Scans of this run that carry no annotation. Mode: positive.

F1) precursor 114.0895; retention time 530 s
peak;Product m/z;Relative intensity
1;113.068;119
2;114.092;999
3;114.576;74

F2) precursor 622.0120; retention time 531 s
peak;Product m/z;Relative intensity
1;185.122;999
2;186.961;960
3;224.060;645
4;228.115;858
5;235.920;566
6;252.159;582
7;266.140;842
8;280.997;527
9;359.209;543
10;370.950;590
11;477.980;566
12;493.164;684
13;496.328;716
14;540.003;716
15;559.520;897
16;560.546;897
17;578.324;590
18;620.096;865

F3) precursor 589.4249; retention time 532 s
peak;Product m/z;Relative intensity
1;101.097;108
2;115.075;178
3;115.111;999
4;117.091;919
5;158.122;75
6;173.154;654
7;174.154;123
8;175.133;986
9;176.132;140
10;189.142;80
11;231.191;93
12;233.175;268
13;291.219;162
14;309.226;89
15;349.259;119
16;523.378;85
17;587.541;151
18;589.419;112

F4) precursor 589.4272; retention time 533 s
peak;Product m/z;Relative intensity
1;85.112;70
2;100.087;77
3;101.094;66
4;115.112;892
5;115.136;88
6;116.114;68
7;117.090;999
8;173.153;605
9;174.165;85
10;175.132;510
11;176.140;79
12;233.174;422
13;291.220;513
14;349.256;226
15;407.307;112
16;586.932;71
17;587.433;73
18;587.553;161

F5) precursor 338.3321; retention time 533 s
peak;Product m/z;Relative intensity
1;98.982;654
2;100.068;513
3;114.088;486
4;121.100;592
5;123.115;734
6;133.989;716
7;181.157;636
8;181.873;451
9;203.169;530
10;207.095;716
11;212.198;681
12;229.067;645
13;255.840;795
14;295.113;866
15;296.330;477
16;303.303;999
17;321.352;460
18;336.259;910

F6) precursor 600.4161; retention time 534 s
peak;Product m/z;Relative intensity
1;81.031;514
2;101.096;255
3;115.074;143
4;115.112;771
5;117.090;867
6;173.153;999
7;175.132;299
8;185.131;184
9;214.153;314
10;231.194;479
11;233.174;513
12;289.237;165
13;347.271;236
14;348.286;134
15;369.262;186
16;371.239;128
17;387.268;150
18;427.301;129

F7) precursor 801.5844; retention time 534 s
peak;Product m/z;Relative intensity
1;99.117;105
2;107.045;136
3;115.075;105
4;117.096;131
5;173.148;153
6;175.134;205
7;177.128;139
8;193.122;205
9;194.124;152
10;261.220;999
11;262.711;115
12;319.265;396
13;320.275;107
14;377.298;122
15;493.386;120
16;560.532;103
17;611.417;121
18;611.923;120

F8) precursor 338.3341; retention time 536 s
peak;Product m/z;Relative intensity
1;84.043;118
2;93.072;154
3;111.116;125
4;123.109;101
5;163.024;101
6;179.185;134
7;216.886;76
8;221.227;123
9;226.213;76
10;240.232;227
11;247.240;87
12;254.244;79
13;259.980;104
14;265.258;84
15;292.116;151
16;296.330;47
17;296.888;92
18;338.338;999

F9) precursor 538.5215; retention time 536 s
peak;Product m/z;Relative intensity
1;281.299;160
2;282.278;999
3;283.284;187
4;298.336;47
5;299.305;228
6;318.787;112
7;363.785;104
8;408.781;40
9;499.276;66
10;536.566;51
11;536.612;603

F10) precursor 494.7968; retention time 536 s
peak;Product m/z;Relative intensity
1;181.191;601
2;239.004;734
3;239.114;546
4;242.277;523
5;246.800;624
6;262.809;679
7;270.310;578
8;273.797;773
9;280.253;476
10;289.780;453
11;298.043;570
12;298.342;554
13;318.801;999
14;366.237;515
15;468.837;515
16;469.790;570
17;489.821;531
18;491.731;523

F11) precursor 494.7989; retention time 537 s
peak;Product m/z;Relative intensity
1;154.044;724
2;175.120;696
3;184.049;596
4;195.211;889
5;214.063;678
6;218.867;614
7;225.121;596
8;228.121;577
9;267.277;623
10;288.796;871
11;294.052;889
12;318.796;861
13;341.234;614
14;361.798;999
15;392.986;577
16;453.753;642
17;477.297;880
18;489.801;687

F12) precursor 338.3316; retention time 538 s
peak;Product m/z;Relative intensity
1;141.093;778
2;151.146;999
3;163.150;610
4;189.128;778
5;209.086;904
6;242.199;336
7;246.138;379
8;262.063;641
9;279.254;505
10;295.276;831
11;296.325;599
12;321.308;957
13;322.311;778
14;336.721;452

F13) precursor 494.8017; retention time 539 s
peak;Product m/z;Relative intensity
1;98.096;469
2;98.986;578
3;173.862;409
4;270.313;854
5;272.800;469
6;288.069;758
7;298.347;427
8;318.795;842
9;329.161;536
10;331.108;505
11;336.156;433
12;363.800;999
13;455.313;475
14;469.809;451
15;475.401;602
16;489.798;692
17;490.811;692
18;493.281;602

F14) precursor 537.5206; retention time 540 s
peak;Product m/z;Relative intensity
1;85.115;134
2;228.149;108
3;254.245;160
4;281.292;432
5;282.279;999
6;283.285;288
7;284.283;107
8;298.365;106
9;299.074;145
10;299.302;347
11;318.795;283
12;322.783;106
13;363.788;163
14;453.791;247
15;471.787;208
16;489.808;630
17;491.805;108
18;512.820;200

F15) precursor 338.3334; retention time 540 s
peak;Product m/z;Relative intensity
1;100.066;988
2;109.106;999
3;153.122;769
4;321.316;483

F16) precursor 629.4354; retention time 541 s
peak;Product m/z;Relative intensity
1;81.031;305
2;101.096;414
3;115.111;838
4;117.091;670
5;173.153;999
6;175.133;389
7;191.160;206
8;214.155;267
9;231.194;369
10;235.176;206
11;243.176;372
12;272.197;188
13;298.748;208
14;301.710;278
15;311.235;250
16;347.282;357
17;371.238;327
18;543.392;268

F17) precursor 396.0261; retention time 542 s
peak;Product m/z;Relative intensity
1;95.086;55
2;124.085;52
3;189.004;66
4;228.124;393
5;229.126;61
6;252.173;70
7;295.116;66
8;295.255;40
9;314.141;70
10;338.334;66
11;368.137;43
12;371.795;49
13;379.286;59
14;394.236;104
15;394.347;999

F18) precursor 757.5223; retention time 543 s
peak;Product m/z;Relative intensity
1;117.093;342
2;145.087;382
3;174.119;346
4;224.171;391
5;227.195;466
6;228.118;728
7;228.204;999
8;228.223;453
9;234.979;302
10;291.212;386
11;322.801;297
12;335.696;395
13;383.182;253
14;395.232;293
15;557.354;533
16;588.547;258
17;589.206;360
18;713.488;258

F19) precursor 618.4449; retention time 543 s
peak;Product m/z;Relative intensity
1;99.082;87
2;101.094;60
3;115.112;390
4;117.091;999
5;118.096;89
6;145.121;64
7;159.137;150
8;173.157;642
9;174.158;79
10;175.131;452
11;203.163;63
12;228.132;96
13;233.175;406
14;289.231;66
15;291.219;252
16;349.263;155
17;407.303;80
18;618.442;83

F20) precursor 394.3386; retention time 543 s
peak;Product m/z;Relative intensity
1;113.000;281
2;158.113;125
3;165.159;308
4;228.121;965
5;229.130;376
6;289.250;429
7;304.930;262
8;322.256;999
9;324.254;106
10;335.957;213
11;392.317;255

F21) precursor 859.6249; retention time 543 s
peak;Product m/z;Relative intensity
1;162.908;103
2;175.126;158
3;217.165;123
4;226.105;100
5;235.169;100
6;261.220;999
7;262.223;197
8;289.224;127
9;319.269;220
10;320.269;267
11;345.203;109
12;552.438;140
13;577.352;91
14;640.431;121
15;661.449;120
16;790.987;137
17;801.576;106
18;858.073;104

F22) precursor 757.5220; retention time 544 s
peak;Product m/z;Relative intensity
1;184.081;322
2;214.972;354
3;240.243;391
4;297.356;396
5;307.177;391
6;407.297;341
7;449.344;409
8;531.346;368
9;538.441;354
10;582.906;396
11;591.494;612
12;640.436;999
13;640.936;626
14;669.425;419
15;688.354;400
16;700.978;350
17;727.457;479
18;755.597;350

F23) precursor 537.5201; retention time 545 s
peak;Product m/z;Relative intensity
1;175.128;152
2;226.196;168
3;274.807;175
4;280.871;151
5;281.293;322
6;282.279;999
7;283.282;445
8;299.305;256
9;317.803;199
10;318.798;266
11;363.786;287
12;371.090;204
13;408.774;149
14;453.777;426
15;453.810;185
16;471.792;358
17;489.811;290
18;490.833;144

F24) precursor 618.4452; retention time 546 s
peak;Product m/z;Relative intensity
1;100.100;102
2;115.113;940
3;115.138;125
4;116.124;90
5;117.091;999
6;156.146;86
7;158.119;113
8;173.155;823
9;175.135;755
10;185.978;86
11;231.201;191
12;233.177;439
13;251.190;94
14;284.098;110
15;291.216;471
16;372.962;85
17;465.340;154
18;618.450;104

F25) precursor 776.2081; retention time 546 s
peak;Product m/z;Relative intensity
1;207.033;128
2;223.063;439
3;266.999;311
4;281.051;233
5;285.009;138
6;297.086;182
7;299.061;330
8;355.070;567
9;356.066;174
10;359.026;205
11;371.102;999
12;372.104;363
13;389.116;142
14;429.091;118
15;445.120;424
16;446.122;231
17;503.102;160
18;519.142;166

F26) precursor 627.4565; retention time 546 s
peak;Product m/z;Relative intensity
1;81.034;253
2;99.077;146
3;115.112;736
4;117.090;352
5;173.154;999
6;175.132;250
7;185.133;153
8;214.157;622
9;231.197;341
10;233.173;214
11;234.182;120
12;243.176;428
13;289.239;180
14;290.241;166
15;369.260;109
16;429.277;110
17;485.335;218
18;603.400;192

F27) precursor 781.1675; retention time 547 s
peak;Product m/z;Relative intensity
1;169.052;299
2;223.064;253
3;228.118;303
4;267.019;256
5;268.997;316
6;283.044;312
7;297.084;393
8;299.063;284
9;304.230;249
10;355.064;511
11;357.040;281
12;357.067;296
13;359.028;258
14;371.101;999
15;372.096;640
16;373.110;398
17;447.123;771
18;505.113;339

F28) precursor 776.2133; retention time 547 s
peak;Product m/z;Relative intensity
1;223.064;537
2;225.040;225
3;266.997;347
4;281.050;611
5;299.069;306
6;341.015;233
7;355.071;784
8;357.064;259
9;359.029;252
10;371.103;999
11;372.100;298
12;373.089;160
13;429.087;182
14;445.125;407
15;503.106;288
16;504.109;201
17;693.992;197
18;776.224;256

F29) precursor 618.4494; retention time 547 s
peak;Product m/z;Relative intensity
1;115.074;346
2;115.112;354
3;116.110;244
4;117.089;999
5;158.121;241
6;158.964;295
7;158.998;236
8;173.153;313
9;175.134;760
10;210.886;281
11;231.197;796
12;232.211;241
13;233.180;774
14;234.190;257
15;291.212;319
16;367.268;268
17;480.894;238
18;615.575;244

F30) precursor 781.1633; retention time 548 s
peak;Product m/z;Relative intensity
1;173.077;530
2;223.059;463
3;248.152;476
4;264.269;457
5;283.041;476
6;344.030;469
7;357.075;547
8;371.099;674
9;373.109;999
10;374.096;590
11;415.151;680
12;612.318;511
13;694.008;836
14;778.107;704
15;778.227;511
16;778.563;590
17;779.231;710
18;779.560;602

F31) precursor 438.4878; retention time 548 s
peak;Product m/z;Relative intensity
1;181.097;763
2;189.114;581
3;190.900;836
4;275.155;490
5;298.329;490
6;376.113;345
7;382.326;327
8;393.294;999
9;397.193;699
10;399.165;509
11;415.981;400

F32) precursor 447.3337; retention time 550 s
peak;Product m/z;Relative intensity
1;85.099;250
2;141.166;999
3;142.171;566
4;149.023;522
5;167.039;651
6;169.053;268
7;223.943;357
8;225.053;401
9;228.121;401
10;307.198;308
11;334.198;214
12;343.972;308
13;407.172;223
14;425.085;290
15;426.038;205
16;429.080;401
17;445.314;183
18;447.330;299

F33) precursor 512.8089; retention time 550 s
peak;Product m/z;Relative intensity
1;80.947;172
2;203.031;161
3;221.134;177
4;228.122;999
5;272.802;159
6;273.791;185
7;288.059;146
8;294.031;263
9;328.156;159
10;346.778;185
11;387.261;177
12;453.783;211
13;470.332;146
14;471.842;151
15;489.803;193
16;506.848;182
17;510.553;427
18;511.171;169

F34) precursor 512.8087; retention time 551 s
peak;Product m/z;Relative intensity
1;167.117;363
2;190.904;278
3;228.118;999
4;238.980;209
5;275.195;324
6;282.278;410
7;361.807;380
8;363.786;205
9;365.241;213
10;378.835;179
11;387.225;286
12;391.117;252
13;427.811;222
14;456.997;290
15;461.319;252
16;471.355;312
17;471.748;239
18;486.903;265

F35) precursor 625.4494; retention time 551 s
peak;Product m/z;Relative intensity
1;146.064;350
2;207.141;393
3;228.124;450
4;230.929;369
5;269.083;478
6;274.228;412
7;292.831;421
8;350.350;355
9;371.117;416
10;395.907;507
11;423.828;350
12;481.349;412
13;583.140;426
14;622.031;999
15;622.506;525
16;623.039;540
17;623.102;454
18;623.521;488

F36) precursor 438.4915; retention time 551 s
peak;Product m/z;Relative intensity
1;101.069;898
2;188.125;762
3;190.903;821
4;228.120;898
5;271.148;161
6;299.346;923
7;310.011;246
8;313.155;415
9;363.320;406
10;381.961;372
11;395.131;999
12;436.423;627

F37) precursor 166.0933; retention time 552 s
peak;Product m/z;Relative intensity
1;124.085;999

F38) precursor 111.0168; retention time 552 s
peak;Product m/z;Relative intensity
1;90.502;139
2;99.512;999

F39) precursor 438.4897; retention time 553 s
peak;Product m/z;Relative intensity
1;177.017;676
2;224.076;685
3;269.150;749
4;272.969;796
5;277.908;472
6;298.344;999
7;337.167;620
8;368.242;398
9;394.175;500
10;396.953;342
11;413.197;564

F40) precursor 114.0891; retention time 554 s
peak;Product m/z;Relative intensity
1;113.067;123
2;114.026;249
3;114.055;222
4;114.093;999

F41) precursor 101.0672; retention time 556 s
peak;Product m/z;Relative intensity
1;100.080;298
2;101.070;999

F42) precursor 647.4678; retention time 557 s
peak;Product m/z;Relative intensity
1;97.064;174
2;97.104;82
3;101.094;117
4;109.101;95
5;115.064;97
6;115.112;598
7;117.092;898
8;159.135;132
9;173.010;71
10;173.152;999
11;175.131;901
12;233.173;556
13;291.214;283
14;349.258;128
15;433.977;72
16;541.382;103
17;645.471;242
18;647.460;111

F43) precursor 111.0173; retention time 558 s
peak;Product m/z;Relative intensity
1;110.069;999
2;111.068;171
3;111.090;770
4;111.115;35

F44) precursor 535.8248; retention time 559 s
peak;Product m/z;Relative intensity
1;170.866;253
2;256.875;214
3;262.856;294
4;273.790;469
5;274.804;272
6;282.278;404
7;283.278;467
8;307.829;257
9;317.802;214
10;318.796;376
11;319.792;372
12;408.785;562
13;426.793;374
14;449.812;268
15;453.785;999
16;471.797;575
17;489.806;593
18;494.805;214

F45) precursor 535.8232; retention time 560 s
peak;Product m/z;Relative intensity
1;274.796;369
2;280.872;270
3;281.293;475
4;282.277;999
5;299.312;270
6;318.786;596
7;336.804;482
8;361.798;497
9;363.796;640
10;367.182;304
11;379.800;450
12;408.784;690
13;409.778;245
14;453.724;294
15;453.794;354
16;471.796;636
17;489.802;939
18;532.879;255

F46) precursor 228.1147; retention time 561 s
peak;Product m/z;Relative intensity
1;186.976;121
2;199.119;635
3;200.974;999
4;210.815;336

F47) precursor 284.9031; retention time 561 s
peak;Product m/z;Relative intensity
1;116.972;339
2;202.863;400
3;215.892;613
4;216.890;269
5;217.910;410
6;224.880;165
7;228.083;349
8;228.117;740
9;230.867;179
10;231.866;349
11;241.276;311
12;243.882;862
13;244.880;292
14;249.218;269
15;258.916;221
16;261.895;999
17;269.176;400
18;279.907;579

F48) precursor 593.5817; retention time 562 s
peak;Product m/z;Relative intensity
1;186.069;45
2;199.170;50
3;276.194;62
4;298.032;49
5;299.074;77
6;308.324;55
7;309.323;279
8;310.312;999
9;311.310;182
10;327.343;211
11;328.334;70
12;337.358;53
13;429.286;55
14;459.452;45
15;571.638;47
16;575.577;73
17;590.409;64
18;590.612;46

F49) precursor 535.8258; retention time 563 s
peak;Product m/z;Relative intensity
1;172.864;367
2;273.787;316
3;282.277;463
4;287.792;241
5;318.762;229
6;318.791;641
7;341.059;255
8;363.792;622
9;389.944;267
10;408.789;618
11;426.798;363
12;453.787;555
13;454.792;267
14;471.787;534
15;488.820;234
16;489.797;999
17;490.805;351
18;512.828;250

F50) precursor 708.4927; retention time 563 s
peak;Product m/z;Relative intensity
1;173.154;403
2;226.219;199
3;228.120;195
4;234.008;207
5;265.169;186
6;439.200;310
7;440.204;265
8;452.718;209
9;495.269;977
10;496.264;359
11;551.333;361
12;552.332;442
13;607.388;278
14;663.460;999
15;664.474;436
16;687.465;231
17;705.687;235
18;706.817;355

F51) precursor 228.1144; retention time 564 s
peak;Product m/z;Relative intensity
1;95.082;95
2;113.100;133
3;118.979;54
4;182.964;70
5;186.978;72
6;200.971;58
7;210.107;73
8;228.118;999

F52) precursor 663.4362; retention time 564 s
peak;Product m/z;Relative intensity
1;115.074;78
2;173.151;87
3;251.047;74
4;327.080;385
5;328.087;115
6;360.230;79
7;383.141;519
8;384.140;206
9;439.202;659
10;440.207;161
11;495.270;999
12;496.270;391
13;497.268;119
14;551.331;809
15;552.347;360
16;607.396;824
17;607.466;78
18;608.400;179

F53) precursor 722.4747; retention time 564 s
peak;Product m/z;Relative intensity
1;251.051;42
2;327.081;182
3;383.141;228
4;439.202;506
5;440.209;64
6;495.264;500
7;496.270;266
8;551.326;402
9;552.329;149
10;553.329;45
11;607.387;317
12;608.392;82
13;663.451;999
14;664.453;404
15;665.451;127
16;685.432;436

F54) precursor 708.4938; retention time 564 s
peak;Product m/z;Relative intensity
1;327.080;569
2;349.256;89
3;383.139;349
4;402.953;129
5;439.200;654
6;440.210;238
7;495.270;999
8;496.272;306
9;551.328;525
10;552.320;157
11;607.389;343
12;608.392;262
13;608.500;117
14;663.452;758
15;664.453;276
16;665.454;122
17;669.459;114
18;687.486;98

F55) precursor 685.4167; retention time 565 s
peak;Product m/z;Relative intensity
1;115.111;424
2;117.091;411
3;173.153;999
4;175.130;354
5;214.155;376
6;231.195;247
7;233.183;144
8;243.181;243
9;255.157;161
10;269.721;225
11;272.196;264
12;359.266;156
13;427.306;244
14;429.270;142
15;543.386;162
16;655.454;178
17;664.456;161
18;683.454;159

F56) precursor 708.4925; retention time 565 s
peak;Product m/z;Relative intensity
1;327.078;301
2;383.146;267
3;385.168;95
4;439.205;732
5;440.213;165
6;495.264;999
7;496.269;313
8;551.327;835
9;552.336;370
10;553.330;195
11;607.393;797
12;608.386;245
13;609.388;95
14;663.456;826
15;664.453;611
16;669.455;112
17;687.482;86
18;705.693;89

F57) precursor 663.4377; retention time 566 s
peak;Product m/z;Relative intensity
1;251.047;46
2;327.080;405
3;328.078;48
4;383.141;377
5;384.138;91
6;385.142;65
7;439.202;453
8;440.207;211
9;441.213;56
10;495.266;999
11;496.269;365
12;497.286;95
13;551.329;549
14;552.325;186
15;553.329;48
16;607.391;545
17;608.405;197
18;661.536;50

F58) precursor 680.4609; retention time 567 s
peak;Product m/z;Relative intensity
1;90.978;211
2;117.091;355
3;157.127;196
4;227.097;225
5;291.728;188
6;307.115;242
7;327.077;206
8;383.138;204
9;439.195;588
10;495.268;828
11;496.278;223
12;525.375;209
13;552.341;231
14;607.394;521
15;663.457;999
16;664.455;695
17;665.520;211
18;676.759;192

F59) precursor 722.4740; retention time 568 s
peak;Product m/z;Relative intensity
1;254.143;97
2;327.077;270
3;353.886;117
4;383.142;282
5;439.198;392
6;440.219;98
7;495.268;659
8;496.261;188
9;507.400;105
10;551.333;634
11;552.333;284
12;571.022;106
13;607.391;634
14;608.388;185
15;663.454;999
16;664.458;707
17;685.435;360
18;691.794;99

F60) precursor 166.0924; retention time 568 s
peak;Product m/z;Relative intensity
1;125.084;660
2;148.084;999

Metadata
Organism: Homo sapiens
Instrument: maXis
Preparation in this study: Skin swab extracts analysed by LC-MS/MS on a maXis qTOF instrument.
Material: skin swab extract
Title: skin swabs
